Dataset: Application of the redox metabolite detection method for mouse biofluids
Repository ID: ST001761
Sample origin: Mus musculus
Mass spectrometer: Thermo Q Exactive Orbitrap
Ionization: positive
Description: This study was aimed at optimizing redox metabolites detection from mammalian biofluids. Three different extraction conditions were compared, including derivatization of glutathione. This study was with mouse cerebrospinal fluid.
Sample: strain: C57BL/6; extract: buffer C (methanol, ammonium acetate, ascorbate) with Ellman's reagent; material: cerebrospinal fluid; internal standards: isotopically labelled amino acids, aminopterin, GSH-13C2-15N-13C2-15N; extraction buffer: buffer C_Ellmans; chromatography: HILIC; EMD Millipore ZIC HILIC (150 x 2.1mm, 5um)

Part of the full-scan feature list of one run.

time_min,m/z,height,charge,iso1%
19.64,623.828,1.4e5,-,-
19.64,128.914,1.3e5,-,-
19.64,780.801,1.1e5,-,-
19.64,477.845,9.7e4,-,-
19.64,795.737,8.1e4,-,-
19.64,128.939,7.7e4,-,-
19.64,425.286,7.7e4,-,-
19.64,464.856,5.8e4,-,-
19.64,694.846,5.2e4,-,-
19.64,895.782,5.1e4,-,-
19.64,750.301,4.6e4,-,-
19.64,666.321,4.6e4,-,-
19.64,806.728,4.0e4,-,-
19.64,102.974,3.7e4,-,-
19.64,444.850,3.7e4,-,-
19.64,127.112,3.1e4,-,-
19.64,142.966,3.1e4,-,-
19.64,248.931,3.0e4,-,-
19.64,181.122,2.7e4,-,-
19.64,299.182,2.2e4,-,-
19.66,762.765,1.0e5,-,-
19.66,528.855,5.4e4,-,-
19.66,217.105,4.9e4,-,-
19.66,166.975,4.8e4,-,-
19.66,899.728,4.2e4,-,-
19.66,292.920,3.0e4,-,-
19.66,465.886,2.7e4,-,-
19.69,727.820,9.7e4,-,-
19.69,848.719,9.6e4,-,-
19.69,382.878,7.7e4,-,-
19.69,448.850,7.6e4,-,-
19.69,497.855,7.2e4,-,-
19.69,413.859,7.2e4,-,-
19.69,700.765,6.5e4,-,-
19.69,274.925,6.4e4,-,-
19.69,822.741,6.3e4,-,-
19.69,853.791,5.3e4,-,-
19.69,637.795,4.8e4,-,-
19.69,845.274,4.7e4,-,-
19.69,657.302,4.1e4,-,-
19.69,730.294,3.4e4,-,-
19.69,185.115,3.2e4,-,-
19.69,124.097,3.1e4,-,-
19.69,825.266,2.7e4,-,-
19.69,274.890,2.7e4,-,-
19.69,70.754,2.1e4,-,-
19.71,594.801,1.4e5,-,-
19.71,687.801,1.4e5,-,-
19.71,128.992,1.4e5,-,-
19.71,645.810,1.3e5,-,-
19.71,886.765,1.2e5,-,-
19.71,835.756,1.1e5,-,-
19.71,771.783,1.1e5,-,-
19.71,553.813,1.1e5,-,-
19.71,824.766,9.6e4,-,-
19.71,800.810,9.3e4,-,-
19.71,897.756,8.3e4,-,-
19.71,625.801,8.0e4,-,-
19.71,950.737,7.8e4,-,-
19.71,425.867,7.5e4,-,-
19.71,884.792,6.5e4,-,-
19.71,731.756,6.2e4,-,-
19.71,572.804,6.1e4,-,-
19.71,519.822,5.8e4,-,-
19.71,593.831,5.1e4,-,-
19.71,919.737,4.4e4,-,-
19.71,887.267,3.9e4,-,-
19.71,721.777,3.8e4,-,-
19.71,868.728,3.8e4,-,-
19.71,803.284,3.7e4,-,-
19.71,834.785,3.3e4,-,-
19.71,136.075,3.1e4,-,-
19.71,948.764,3.0e4,-,-
19.71,120.972,2.6e4,-,-
19.74,685.828,6.9e4,-,-
19.74,689.773,6.7e4,-,-
19.74,229.235,3.7e4,-,-
19.74,142.086,2.2e4,-,-
19.74,112.039,2.1e4,-,-
19.76,813.774,1.3e5,-,-
19.76,659.275,3.1e4,-,-
19.76,553.311,3.0e4,-,-
19.76,814.276,2.6e4,-,-
19.76,379.237,2.3e4,-,-
19.76,240.096,2.1e4,-,-
19.79,128.915,1.0e5,-,-
19.79,350.986,3.7e4,-,-
19.79,805.758,3.6e4,-,-
19.81,98.984,4.0e4,-,-
19.84,866.757,8.8e4,-,-
19.84,877.746,6.6e4,-,-
19.84,816.248,2.8e4,-,-
19.84,143.081,2.1e4,-,-
19.86,817.719,6.7e4,-,-
19.86,901.700,3.7e4,-,-
19.86,685.201,3.1e4,-,-
19.89,647.781,5.0e4,-,-
19.89,679.770,3.5e4,-,-
19.89,121.101,2.8e4,-,-
19.89,772.284,2.5e4,-,-
19.91,774.743,2.8e4,-,-
19.91,137.096,1.8e4,-,-
19.94,261.120,2.5e4,-,-
19.94,141.066,1.9e4,-,-
19.99,604.794,3.2e4,-,-
19.99,139.018,3.2e4,-,-
19.99,590.806,3.0e4,-,-
19.99,611.803,2.3e4,-,-
19.99,251.070,2.2e4,-,-
19.99,794.755,2.2e4,-,-
19.99,203.143,2.1e4,-,-
20.01,418.961,9.0e4,-,-
20.01,240.096,2.0e4,-,-
20.01,87.044,1.9e4,-,-
20.04,440.942,5.9e4,-,-
20.04,549.803,4.3e4,-,-
20.04,686.761,3.6e4,-,-
20.04,690.762,3.5e4,-,-
20.04,717.767,2.9e4,-,-
20.04,602.785,2.7e4,-,-
20.04,812.740,2.0e4,-,-
20.04,656.776,1.9e4,-,-
20.06,613.778,3.7e4,-,-
20.06,622.796,3.6e4,-,-
20.06,527.824,2.5e4,-,-
20.09,559.798,2.6e4,-,-
20.09,539.802,2.5e4,-,-
20.09,550.217,2.3e4,-,-
20.09,820.727,2.2e4,-,-
20.09,173.117,2.1e4,-,-
20.09,560.796,2.1e4,-,-
20.09,480.819,1.9e4,-,-
20.11,652.761,5.2e4,-,-
20.11,352.899,4.5e4,-,-
20.11,546.793,4.0e4,-,-
20.11,675.776,2.4e4,-,-
20.11,798.746,2.2e4,-,-
20.11,570.808,2.0e4,-,-
20.14,568.783,1.2e5,-,-
20.14,608.776,6.5e4,-,-
20.14,674.747,5.9e4,-,-
20.14,714.766,3.8e4,-,-
20.14,586.785,3.4e4,-,-
20.14,670.802,3.2e4,-,-
20.14,842.708,3.2e4,-,-
20.14,758.723,2.9e4,2,72
20.14,610.772,2.7e4,-,-
20.14,398.872,2.6e4,-,-
20.14,780.712,2.5e4,-,-
20.14,736.745,2.5e4,-,-
20.14,358.880,2.2e4,-,-
20.16,502.812,9.1e4,-,-
20.16,436.840,4.0e4,-,-
20.16,524.819,3.4e4,-,-
20.16,292.882,2.9e4,-,-
20.16,312.891,2.3e4,-,-
20.16,480.856,2.2e4,-,-
20.16,237.169,2.1e4,-,-
20.19,334.873,7.2e4,-,-
20.19,418.856,5.6e4,-,-
20.19,630.783,5.1e4,-,-
20.19,692.783,3.0e4,-,-
20.19,608.802,3.0e4,-,-
20.19,500.817,2.6e4,-,-
20.19,306.902,2.5e4,-,-
20.19,83.060,2.0e4,-,-
20.21,440.838,4.2e4,-,-
20.21,330.876,4.1e4,-,-
20.21,584.757,3.8e4,-,-
20.21,284.920,3.4e4,-,-
20.21,252.889,3.3e4,-,-
20.21,668.732,2.5e4,-,-
20.21,502.838,2.3e4,-,-
20.21,145.931,1.9e4,-,-
20.24,332.162,7.3e4,-,-
20.24,224.912,6.5e4,-,-
20.24,518.786,4.4e4,-,-
20.24,302.902,3.3e4,-,-
20.24,690.720,2.7e4,-,-
20.24,232.040,2.5e4,-,-
20.24,372.065,2.2e4,-,-
20.24,394.852,2.0e4,-,-
20.24,146.165,1.9e4,-,-
20.24,251.046,1.8e4,-,-
20.26,146.925,1.2e5,-,-
20.26,412.822,9.0e4,-,-
20.26,562.768,2.3e4,-,-
20.26,240.930,2.1e4,-,-
20.26,258.888,2.1e4,-,-
20.26,374.866,2.0e4,-,-
20.26,137.060,1.8e4,-,-
20.29,372.829,1.1e5,-,-
20.29,478.794,6.1e4,-,-
20.29,390.830,4.1e4,-,-
20.29,268.901,4.0e4,-,-
20.29,430.822,3.0e4,-,-
20.29,500.869,2.4e4,-,-
20.29,540.794,2.2e4,-,-
20.29,326.146,2.0e4,-,-
20.29,374.827,1.9e4,-,-
20.32,434.830,2.4e4,-,-
20.32,456.811,2.4e4,-,-
20.32,534.760,2.4e4,-,-
20.34,196.938,6.0e4,-,-
20.34,308.856,3.2e4,-,-
20.34,406.804,2.8e4,-,-
20.34,512.768,1.8e4,-,-
20.37,340.833,4.0e4,-,-
20.37,284.875,1.9e4,-,-
20.39,472.785,2.1e4,-,-
20.39,594.717,2.0e4,-,-
20.39,526.761,1.9e4,-,-
20.39,346.850,1.9e4,-,-
20.39,256.904,1.8e4,-,-
20.39,446.796,1.8e4,-,-
20.42,78.956,8.8e4,-,-
20.42,388.803,7.6e4,-,-
20.42,428.795,4.7e4,-,-
20.42,268.863,3.9e4,-,-
20.42,366.821,3.0e4,-,-
20.42,510.741,2.3e4,-,-
20.42,240.886,1.9e4,-,-
20.42,165.087,1.8e4,-,-
20.44,178.873,6.5e4,-,-
20.44,494.767,4.6e4,-,-
20.44,350.847,4.0e4,-,-
20.44,212.912,3.4e4,-,-
20.44,304.862,1.8e4,-,-
20.47,414.005,6.3e4,-,-
20.47,202.892,2.6e4,-,-
20.47,382.795,2.1e4,-,-
20.47,213.185,1.9e4,-,-
20.47,318.876,1.8e4,-,-
20.49,139.018,6.0e4,-,-
20.49,324.830,2.7e4,-,-
20.49,211.200,2.1e4,-,-
20.52,322.831,1.1e5,-,-
20.52,94.930,8.8e4,-,-
20.52,338.805,4.8e4,-,-
20.52,202.917,4.2e4,-,-
20.52,243.980,2.8e4,-,-
20.52,356.807,2.8e4,-,-
20.52,450.803,2.1e4,-,-
20.52,239.128,2.1e4,-,-
20.52,143.118,2.0e4,-,-
20.54,216.868,6.5e4,-,-
20.54,284.837,4.4e4,-,-
20.54,218.866,2.1e4,-,-
20.54,405.299,2.0e4,-,-
20.54,300.811,2.0e4,-,-
20.54,327.077,1.9e4,-,-
20.57,300.841,5.0e4,-,-
20.57,444.769,3.4e4,-,-
20.57,316.814,3.0e4,-,-
20.57,328.873,2.9e4,-,-
20.59,298.813,5.8e4,-,-
20.59,156.945,5.4e4,-,-
20.59,194.877,3.2e4,-,-
20.59,422.778,2.6e4,-,-
20.59,230.006,2.4e4,-,-
20.59,355.105,2.1e4,-,-
20.62,234.869,6.2e4,-,-
20.62,404.777,3.2e4,-,-
20.62,258.884,2.2e4,-,-
20.64,238.891,3.2e4,-,-
20.64,172.919,2.4e4,-,-
20.64,420.798,1.8e4,-,-
20.67,98.984,3.9e4,-,-
20.67,394.846,3.8e4,-,-
20.67,398.817,1.9e4,-,-
20.72,277.094,2.3e4,-,-
20.74,354.826,2.6e4,-,-
20.77,376.837,2.3e4,-,-
20.77,212.164,2.0e4,-,-
